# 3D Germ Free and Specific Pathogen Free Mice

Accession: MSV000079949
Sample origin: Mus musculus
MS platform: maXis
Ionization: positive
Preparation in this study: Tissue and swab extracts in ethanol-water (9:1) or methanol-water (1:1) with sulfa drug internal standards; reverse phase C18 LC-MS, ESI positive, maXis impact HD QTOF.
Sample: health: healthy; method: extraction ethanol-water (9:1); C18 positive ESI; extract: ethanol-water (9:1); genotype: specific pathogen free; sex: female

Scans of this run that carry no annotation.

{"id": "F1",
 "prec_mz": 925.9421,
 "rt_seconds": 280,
 "masses": [922.0094,923.0111,532.7278,734.7435,924.0229,141.0678,724.9322,399.1720,427.1116,212.1404,847.1019,231.0627,921.5867,557.0406,201.1231,687.1016,716.8783,883.1573,363.2274,572.2739,649.8489,795.3357],
 "heights": [999,639,161,144,137,133,133,130,130,128,125,123,123,121,118,118,118,118,114,114,114,114]}

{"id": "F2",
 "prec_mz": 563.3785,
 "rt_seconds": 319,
 "masses": [563.3752,354.9889,241.0582,215.9587,434.8405,484.2058,117.9962,189.0823,195.0298,215.0486,336.0865,166.9985,237.9787,174.0037,381.9580,275.0248,269.9519,95.0492,333.2682,185.0828,454.9947,532.2962],
 "heights": [999,115,112,105,101,101,100,100,98,93,93,91,91,89,89,87,86,84,84,79,79,77]}

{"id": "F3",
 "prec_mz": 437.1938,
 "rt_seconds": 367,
 "masses": [437.1897,113.0207,191.0994,155.8025,170.8609,185.0855,399.2868,343.1272,356.8076,412.0825,305.9704,322.0671,338.2839,159.0348,344.1258,389.1045,396.1470,323.1775,391.1461,194.8410,352.1743,329.0683],
 "heights": [999,101,92,85,83,82,82,80,80,80,76,73,73,70,70,70,68,67,65,64,64,62]}

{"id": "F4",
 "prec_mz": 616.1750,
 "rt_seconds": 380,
 "masses": [616.1746,557.1640,614.1747,558.1652,598.1664,555.1783,290.1879,478.4314,542.0398,545.6742,589.6215,543.1358,185.1638,499.1537,295.7234,349.0697,252.2399,343.1858,556.1603,149.0562,198.9775,513.2889],
 "heights": [999,399,150,129,38,29,25,24,23,21,21,21,20,20,20,20,19,19,19,18,18,18]}

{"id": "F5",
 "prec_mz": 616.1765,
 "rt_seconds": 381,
 "masses": [616.1762,557.1628,558.1672,614.1779,543.1479,559.1720,555.1735,498.1518,537.7723,499.1501,524.9561,556.1719,614.5500,405.6714,433.3205,506.1222,543.2348,559.6752,547.1010,571.2893,406.7731,299.6954],
 "heights": [999,255,117,85,38,37,25,22,15,14,14,14,14,13,12,12,12,12,11,11,11,11]}

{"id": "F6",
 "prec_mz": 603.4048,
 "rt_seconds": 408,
 "masses": [603.4059,371.1594,184.0754,366.9796,104.1020,282.9967,429.0030,584.0599,158.8994,578.9978,146.9824,438.1961,503.0500,266.1408,272.9419,245.1119,342.1667,237.9878,569.3713,164.9267,492.0273,378.0326],
 "heights": [999,181,125,125,123,115,115,113,111,111,104,104,102,98,98,96,96,94,92,88,85,83]}

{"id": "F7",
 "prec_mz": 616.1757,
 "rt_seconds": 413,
 "masses": [616.1753,557.1627,614.1858,558.1652,184.0728,558.5800,115.0437,543.1555,598.1478,555.1641,319.2301,536.6665,191.9302,80.9482,253.2545,543.6009,87.0479,411.2073,313.1963,559.2614,613.5353,389.1711],
 "heights": [999,551,203,155,94,81,80,71,70,68,60,57,56,55,55,55,54,53,52,51,51,49]}

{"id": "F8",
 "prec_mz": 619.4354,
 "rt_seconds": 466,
 "masses": [619.4388,616.1797,499.0101,481.3669,617.1752,603.8495,148.0750,184.0717,479.3323,480.4557,185.0774,408.9652,539.9920,311.9592,481.3379,478.3753,557.1740,558.1650,82.9475,527.1172,383.1750,80.9554],
 "heights": [999,147,141,139,133,131,129,129,125,123,121,117,115,113,113,111,109,109,107,107,105,103]}

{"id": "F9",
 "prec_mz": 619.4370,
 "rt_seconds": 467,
 "masses": [619.4413,184.0740,558.1771,293.0530,562.3116,141.0889,617.1797,185.0719,480.3335,266.9294,279.2671,242.9909,481.3491,452.8727,255.1179,227.1240,435.2010,617.3323,231.0866,314.2665,164.9296,369.4437],
 "heights": [999,331,184,169,162,160,155,150,147,145,145,142,142,140,137,128,128,128,125,120,118,118]}

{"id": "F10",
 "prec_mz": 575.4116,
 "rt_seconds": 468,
 "masses": [575.4092,476.9936,393.9740,424.7769,196.8718,155.1110,486.1192,184.0728,353.1747,124.0709,336.1266,415.2320,216.9296,405.2231,268.9729,439.3413,238.9057,344.3138,573.3486,304.9559,416.2899,431.3160],
 "heights": [999,151,126,126,119,111,105,101,101,96,96,86,82,82,77,77,73,73,71,69,69,69]}

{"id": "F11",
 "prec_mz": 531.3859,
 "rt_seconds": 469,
 "masses": [531.3882,372.3342,199.0758,311.2714,143.0127,377.0864,359.2638,473.3019,354.0681,170.9831,405.1031,237.7763,345.9091,394.1950,475.2630,476.2732,469.9088,296.8186,356.0871,429.0648,245.0186,371.1614],
 "heights": [999,193,150,146,135,135,131,119,112,104,99,97,97,93,93,91,89,87,85,83,80,76]}

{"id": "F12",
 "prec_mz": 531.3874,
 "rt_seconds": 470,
 "masses": [531.3876,140.9968,132.9366,344.6678,358.2809,149.0562,522.6310,342.3063,343.2153,93.0424,120.9619,307.6868,517.3818,529.3372,371.1803,360.9422,447.0410,487.3205,315.1868,290.7978,317.1167,449.2039],
 "heights": [999,116,105,96,96,94,89,87,85,82,80,80,80,80,78,73,71,69,62,54,54,54]}

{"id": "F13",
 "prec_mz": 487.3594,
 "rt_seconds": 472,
 "masses": [487.3581,235.1505,293.0837,247.2296,231.2045,409.9425,383.1282,219.1398,228.0747,281.0372,355.2248,322.6666,427.1440,485.5801,425.2112,150.1333,274.8961,385.1385,151.0041,369.9674,352.2488,172.9904],
 "heights": [999,87,87,79,76,75,71,68,64,64,59,57,53,53,52,51,49,48,45,43,41,40]}

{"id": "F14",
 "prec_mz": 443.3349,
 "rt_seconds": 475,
 "masses": [443.3348,162.9899,294.0580,111.0828,258.8976,166.0597,304.9804,399.2353,299.2621,338.2585,376.8936,329.1983,264.8616,327.1241,184.0702,428.2995,361.3203,306.9654,365.2379,373.2286,441.3104,238.9304],
 "heights": [999,107,85,84,84,82,80,80,79,79,74,71,70,68,62,62,59,57,56,53,51,48]}

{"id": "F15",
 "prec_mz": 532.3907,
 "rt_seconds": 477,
 "masses": [532.3862,290.2526,376.9244,301.1461,213.0069,115.0736,291.2191,415.3092,149.0005,413.2134,363.1401,207.1353,451.9852,490.3096,233.1826,350.8365,421.1591,328.1280,330.2234,469.2371,236.8884,285.0875],
 "heights": [999,338,311,306,300,295,295,284,267,262,251,246,246,240,235,235,235,229,202,202,191,191]}

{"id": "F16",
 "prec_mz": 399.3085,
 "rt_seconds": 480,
 "masses": [399.3050,319.1733,337.2135,343.2312,239.7390,160.9658,322.2526,111.0409,397.3190,294.2454,361.2333,163.1522,291.2388,267.1666,340.1217,287.1653,343.1750,170.0901,238.2639,198.8907,324.1359,355.2061],
 "heights": [999,141,131,129,115,106,102,96,96,92,90,86,86,84,80,76,68,65,63,59,57,53]}

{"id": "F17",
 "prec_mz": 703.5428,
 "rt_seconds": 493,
 "masses": [184.0725,185.0756,86.0961,313.1715,499.4052,166.0672,131.0685,195.1019,235.9956,701.4507,561.3787,643.3427,194.0814,411.1468,460.2547,520.3847,355.2847,365.8115,424.3257,503.5227,193.0940,233.0701],
 "heights": [999,199,120,108,103,100,99,99,89,88,86,83,82,79,79,76,70,70,70,70,68,67]}

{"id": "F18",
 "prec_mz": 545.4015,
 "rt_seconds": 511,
 "masses": [545.4017,216.9207,345.1513,371.2300,141.9377,379.2856,322.8450,409.0090,268.1322,141.0864,295.0196,111.0827,391.2323,233.1337,237.1451,243.2821,181.0189,362.2424,180.8959,543.4475,485.2601,313.1010],
 "heights": [999,161,132,124,116,116,114,110,102,98,98,94,94,92,88,86,84,78,76,72,70,68]}

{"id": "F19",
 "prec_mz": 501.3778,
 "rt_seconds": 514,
 "masses": [501.3776,108.0926,98.9807,151.1093,255.8713,252.8721,229.1209,330.8126,359.2151,117.0954,280.9442,121.1021,457.2494,457.2792,489.9489,187.0706,317.2021,485.3135,361.4112,404.6555,144.9760,461.2324],
 "heights": [999,112,109,105,102,98,96,96,95,89,86,75,72,70,70,68,68,67,65,65,60,58]}

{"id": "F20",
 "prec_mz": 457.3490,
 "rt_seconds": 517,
 "masses": [457.3503,337.2099,147.1187,144.9400,342.9652,97.0990,259.1311,343.2303,325.1819,167.0139,150.1066,319.2054,321.2329,410.2365,227.0702,383.2295,398.3262,271.1911,313.2773,419.1257,219.0134,95.0454],
 "heights": [999,219,132,125,125,116,105,105,101,99,95,95,94,90,79,75,70,68,64,59,53,50]}

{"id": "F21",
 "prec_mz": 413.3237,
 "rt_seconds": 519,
 "masses": [413.3231,171.0325,379.3130,393.3351,80.9501,217.1171,337.2062,185.0071,251.2592,281.3006,123.1140,184.0755,149.1340,164.9651,350.3413,291.2253,372.2537,320.2966,373.3130,337.2354],
 "heights": [999,148,127,123,121,110,106,102,100,100,76,76,74,74,70,66,66,63,57,49]}

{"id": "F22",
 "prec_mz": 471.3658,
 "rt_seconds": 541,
 "masses": [471.3620,140.9993,87.0821,307.1086,241.0613,172.9852,399.3623,469.3428,274.0664,133.0697,418.2472,363.1666,427.3044,451.3725,408.4147,330.1691,381.1466,302.8249,278.8622,366.3975,326.1325],
 "heights": [999,101,89,89,87,83,81,80,77,64,61,59,54,54,50,49,49,46,44,39,37]}

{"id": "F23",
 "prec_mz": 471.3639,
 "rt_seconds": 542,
 "masses": [471.3655,361.2219,242.2881,329.1224,289.2204,299.1313,109.1013,427.2797,343.2192,339.1839,327.2570,469.1895,469.3551,393.8871,263.2367,469.3013,307.1085,371.2609,268.0088,355.2661,140.1837,183.8867],
 "heights": [999,157,132,132,130,123,121,121,118,116,112,109,107,102,100,100,98,98,96,96,93,91]}

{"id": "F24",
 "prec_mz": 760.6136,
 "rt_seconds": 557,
 "masses": [184.0733,137.1292,619.6068,392.2953,99.1211,369.3341,124.9948,140.9592,368.3293,391.2919,97.1020,611.2582,159.0023,594.8614,153.1246,305.3069,352.8911,367.3106,437.2359,662.4686,104.1082,322.7741],
 "heights": [999,297,232,196,192,177,175,168,168,165,156,153,149,149,144,141,141,141,141,141,139,139]}

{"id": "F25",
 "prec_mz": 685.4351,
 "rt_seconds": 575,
 "masses": [685.4351,496.2774,552.3256,181.9483,413.8113,554.3174,459.7729,608.3976,499.2674,375.2395,177.1115,607.3665,666.4587,683.4329,334.1686,135.0421,181.0913,553.3163,665.4571,184.8827,190.9043,515.3538],
 "heights": [999,63,46,43,43,43,39,37,36,36,35,35,35,34,33,32,32,32,32,31,31,30]}

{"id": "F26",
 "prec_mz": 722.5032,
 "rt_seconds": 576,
 "masses": [685.4319,686.4331,720.4412,551.3181,685.5166,233.1733,117.0716,555.9192,663.4465,97.0676,145.1027,115.0756,117.0996,279.2771,383.2332,662.4453,122.1015,621.4781,487.3119,68.9724,439.0704,560.9549],
 "heights": [999,190,130,107,102,100,88,88,85,82,82,74,74,74,74,74,73,72,71,68,67,67]}

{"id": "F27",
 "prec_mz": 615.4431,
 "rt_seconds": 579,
 "masses": [615.4450,87.0468,232.0607,612.3837,135.0814,175.1252,573.4009,611.8919,313.7629,331.1522,413.8235,447.2094,226.9474,269.9355,610.8892,331.1776,386.3059,362.2390,402.3551,175.0331,560.1973,158.9621],
 "heights": [999,174,170,153,151,140,136,128,121,119,117,115,111,108,106,104,104,98,98,96,94,91]}

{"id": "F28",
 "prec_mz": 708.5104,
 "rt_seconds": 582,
 "masses": [551.3283,607.3883,663.4517,608.3980,495.2645,664.4547,552.3248,184.0718,608.5129,496.2672,609.4026,439.1908,553.3299,117.0896,665.4728,664.6071,706.4236,288.8484,430.2758,551.4404,291.2113,609.4449],
 "heights": [999,767,652,371,349,226,213,211,145,142,132,130,118,110,102,91,90,87,87,87,85,85]}

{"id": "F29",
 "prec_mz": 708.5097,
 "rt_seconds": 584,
 "masses": [607.3916,663.4518,664.4497,551.3271,495.2627,608.3940,184.0749,552.3360,496.2693,439.2004,687.4709,377.1938,190.1139,705.5214,203.1404,133.0557,440.2077,358.2128,664.5950,307.1149,553.3341,705.4853],
 "heights": [999,925,542,517,450,317,297,276,164,146,113,110,106,103,102,95,92,88,85,83,82,82]}

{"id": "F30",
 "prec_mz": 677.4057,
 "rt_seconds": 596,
 "masses": [551.3279,607.3926,677.4072,495.2654,663.4568,608.3934,664.4555,284.8245,439.2006,552.3337,131.1120,496.2737,161.1175,184.9157,165.0854,551.2527,184.9804,175.0308,265.1208,146.1056,172.0455,487.4577],
 "heights": [999,916,521,441,384,338,220,215,215,196,169,169,154,154,149,149,147,145,142,135,135,135]}

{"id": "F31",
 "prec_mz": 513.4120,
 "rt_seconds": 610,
 "masses": [513.4102,336.7975,256.2601,256.2941,259.1086,162.9111,470.3010,162.0445,510.4020,284.8122,184.8854,405.1951,190.8961,303.8669,111.0618,367.3340,369.4018,203.0642,87.0449,180.8667,286.8454,343.8198],
 "heights": [999,178,166,164,145,141,131,126,114,108,106,104,100,97,95,95,95,93,91,91,91,91]}

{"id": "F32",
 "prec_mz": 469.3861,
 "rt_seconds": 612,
 "masses": [469.3862,107.9708,444.0082,255.2549,466.5242,165.1389,176.1924,364.2132,466.4083,254.2523,426.4752,182.8855,355.1541,107.0885,236.9742,329.1047,279.2343,185.8894,427.2761,386.7519,119.9803,443.3216],
 "heights": [999,122,104,100,90,84,84,82,80,79,79,74,74,72,67,67,65,62,62,57,55,54]}

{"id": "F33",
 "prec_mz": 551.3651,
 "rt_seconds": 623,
 "masses": [551.3683,372.2486,133.0853,409.2613,177.0422,139.1167,206.1144,107.9661,167.1392,179.1033,352.8112,549.4375,184.9037,336.9970,473.0754,511.0068,170.9669,464.7206,300.3092,394.9439,89.0366,469.4334],
 "heights": [999,500,478,457,450,428,428,407,407,407,407,407,400,400,400,400,385,378,371,371,364,364]}

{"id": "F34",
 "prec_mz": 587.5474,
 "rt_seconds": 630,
 "masses": [587.5421,107.9729,421.2414,158.9649,253.1412,288.0931,357.1840,508.8730,585.4260,585.4678,260.9460,422.2292,80.9453,313.2110,311.1669,382.8412,346.7860,507.0495,87.0433,284.8227,360.2260,421.3474],
 "heights": [999,130,119,113,108,106,104,104,103,103,99,99,94,92,86,86,85,83,81,81,79,79]}

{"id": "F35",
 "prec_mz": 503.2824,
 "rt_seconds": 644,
 "masses": [503.2797,457.2730,325.1498,104.0758,161.0290,184.8873,135.1161,217.0352,501.3942,209.0623,501.3044,230.9902,458.2739,379.0230,442.9197,278.9818,501.3452,501.3777,242.8548,218.8959,252.8868,87.0469],
 "heights": [999,226,165,154,154,154,149,149,149,142,142,140,137,135,130,123,123,123,121,116,112,109]}

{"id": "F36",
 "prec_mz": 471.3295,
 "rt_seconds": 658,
 "masses": [471.3316,176.0668,135.0054,134.0182,343.0284,374.7823,433.3752,107.9709,340.1958,104.0049,337.1229,445.3206,213.1232,427.2518,90.9758,371.1545,136.0723,462.3051,173.0195,262.3221,123.1165,285.1013],
 "heights": [999,188,118,115,103,103,103,102,102,98,98,97,95,95,93,93,92,88,87,87,84,80]}

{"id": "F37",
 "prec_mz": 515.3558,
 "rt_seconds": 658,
 "masses": [515.3547,283.2616,413.3676,280.8779,199.1744,317.1423,89.0202,383.2574,427.2805,137.0596,227.1275,439.7632,265.1435,470.3235,170.9598,243.8506,414.9818,282.0485,426.8016,513.3715,171.9830,310.8128],
 "heights": [999,265,172,166,125,123,119,117,115,113,113,113,111,103,100,100,100,98,98,94,90,90]}

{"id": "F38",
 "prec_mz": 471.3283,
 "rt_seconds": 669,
 "masses": [471.3260,184.8907,141.1597,163.1572,180.9548,304.9870,107.9685,427.2753,371.1573,116.1528,245.0931,185.8895,132.9871,469.3691,403.7277,425.3176,242.8500,339.0995,218.9132,285.8025,469.3098,200.9565],
 "heights": [999,146,143,112,105,105,103,103,102,98,96,95,90,90,88,86,83,81,79,76,76,72]}

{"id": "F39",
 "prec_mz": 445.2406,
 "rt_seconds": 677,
 "masses": [445.2380,341.1913,400.2325,283.1598,199.0696,399.2319,176.0597,283.2669,308.1465,107.9641,316.9991,357.1972,377.1006,327.1481,343.1998,442.3492,443.3951,149.1044,299.0995,309.1243,208.8891,238.9480],
 "heights": [999,388,193,164,162,146,141,141,137,135,135,135,132,130,128,121,121,117,117,117,115,115]}

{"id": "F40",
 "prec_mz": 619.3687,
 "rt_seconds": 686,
 "masses": [619.3696,305.8183,573.3550,340.9591,370.9901,317.1603,615.5746,162.9953,315.2056,490.1655,140.9029,555.4103,573.3883,296.9873,437.1994,185.8847,367.9411,475.8452,492.9509,396.9914,617.5072,122.9314],
 "heights": [999,132,132,121,116,114,114,107,107,105,103,101,101,99,97,96,94,90,90,86,86,85]}

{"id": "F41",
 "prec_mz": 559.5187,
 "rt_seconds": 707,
 "masses": [559.5170,557.4816,158.9652,216.9246,72.0825,133.0885,312.8844,347.8652,120.9865,145.0889,252.8412,525.3407,515.3181,289.9995,229.0884,274.0936,172.0407,363.1716,450.0446,433.2063,218.9229,513.3362],
 "heights": [999,358,257,200,192,192,189,179,169,169,153,153,150,145,143,140,138,138,135,132,130,130]}

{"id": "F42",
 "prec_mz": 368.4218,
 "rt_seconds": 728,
 "masses": [368.4228,324.3208,322.2896,349.3335,325.3206,325.3479,307.1478,224.0979,311.3218,321.2911,176.0564,109.1006,366.3110,96.0863,184.8841,320.9563,272.9991,326.3598,365.3605,321.0026],
 "heights": [999,255,87,87,86,85,82,73,65,64,63,59,51,49,43,41,33,33,33,27]}

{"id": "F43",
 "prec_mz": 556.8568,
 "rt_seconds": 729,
 "masses": [226.9489,553.3414,513.2045,309.1265,158.9618,284.9141,553.8303,216.9216,74.0374,350.8003,418.9802,554.3477,299.3183,328.2011,181.9510,388.9879,275.9928,524.3058,499.1929,554.4166,136.0455,205.1017],
 "heights": [999,458,452,420,407,401,401,395,382,382,375,375,369,356,344,331,325,318,312,312,299,299]}

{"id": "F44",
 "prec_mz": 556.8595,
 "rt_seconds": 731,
 "masses": [216.9196,226.9549,553.8572,513.9642,249.9277,302.9350,371.2182,197.0389,77.9433,261.1666,87.0429,233.1791,521.3588,175.1328,221.1421,298.0214,363.1052,520.2111,517.3678,283.2639,366.9487,515.9896],
 "heights": [999,876,445,417,374,355,346,317,312,312,308,303,303,294,289,284,284,284,279,265,265,265]}

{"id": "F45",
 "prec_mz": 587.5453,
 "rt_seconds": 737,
 "masses": [587.5435,216.9236,158.9656,585.5269,226.9480,216.1019,585.4636,165.0135,312.9746,175.0121,317.9209,135.0005,148.9786,545.3589,161.0188,407.2063,210.0203,180.8907,339.1582,121.0648,160.0441,531.3151],
 "heights": [999,269,185,177,164,162,161,125,121,118,118,114,114,114,108,108,106,103,103,99,99,99]}

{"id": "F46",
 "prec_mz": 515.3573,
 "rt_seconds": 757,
 "masses": [515.3560,90.9775,226.9655,245.9469,376.9553,112.8771,157.0930,318.7865,288.1331,284.8174,149.0200,237.1087,253.8782,283.2679,189.0086,467.7613,126.9706,436.1018,513.4562,170.9884,412.7529,178.0202],
 "heights": [999,268,181,167,153,146,144,140,137,133,130,130,130,130,128,121,119,119,119,117,117,112]}

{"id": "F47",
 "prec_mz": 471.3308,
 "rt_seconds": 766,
 "masses": [471.3294,469.3888,90.9910,216.9273,437.4820,400.9977,296.3058,134.0188,408.4719,135.0032,184.8886,201.0473,218.9198,348.1689,209.0914,215.0576,427.2643,206.9898,302.9640,311.3024,425.2903,469.2424],
 "heights": [999,201,170,130,121,113,111,110,104,100,97,97,95,93,91,91,90,84,84,80,80,79]}

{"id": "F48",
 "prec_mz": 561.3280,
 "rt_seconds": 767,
 "masses": [561.3299,559.3871,559.5192,81.0738,401.0148,226.9517,558.3109,163.0028,516.3325,119.9896,216.9221,513.3936,458.2766,515.3442,275.9337,262.9996,161.0122,164.0023,270.0024,469.3085,197.9706,147.0183],
 "heights": [999,740,732,147,145,138,136,131,125,123,118,118,116,116,114,112,110,110,110,110,107,105]}

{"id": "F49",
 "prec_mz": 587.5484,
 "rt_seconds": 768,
 "masses": [587.5464,226.9546,216.9275,90.9770,527.3700,106.9551,460.3374,389.0038,158.9596,471.1652,120.9886,567.3640,384.9683,444.3863,385.1750,343.0289,128.9543,80.9521,284.8131,421.8785,462.9299,546.9681],
 "heights": [999,268,215,205,177,155,151,148,143,124,122,122,120,120,115,112,110,108,108,108,108,108]}

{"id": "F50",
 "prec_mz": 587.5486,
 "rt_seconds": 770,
 "masses": [587.5504,158.9624,216.9257,90.9775,206.8986,585.4243,171.9677,251.0082,355.2488,584.7304,305.0162,525.2953,314.0248,229.0945,246.1473,248.8837,200.9492,449.2608,232.9831,383.0014,585.4754,316.8669],
 "heights": [999,254,248,213,203,200,189,184,181,175,173,170,159,157,157,154,151,151,149,149,146,143]}

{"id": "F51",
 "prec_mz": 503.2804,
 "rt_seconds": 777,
 "masses": [503.2789,457.2744,501.3343,458.2902,162.0594,227.0278,136.0068,172.9770,197.1226,343.1707,90.9773,264.9807,166.1285,233.0334,242.8573,379.1846,371.1646,459.2737,276.0207,399.2185,458.2603,445.2224],
 "heights": [999,211,208,202,150,150,147,147,145,145,140,129,125,102,88,88,84,79,75,72,72,66]}

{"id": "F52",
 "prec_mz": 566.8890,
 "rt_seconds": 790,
 "masses": [226.9523,158.9660,282.2738,538.2891,227.9612,313.8969,499.2368,96.9208,289.9547,128.0323,373.1519,410.8489,429.3122,184.8772,226.9023,281.0141,285.2956,297.0037,230.9750,256.9566,159.9662,346.0092],
 "heights": [999,434,146,144,121,117,117,115,115,108,108,106,106,104,104,104,104,102,98,98,96,96]}
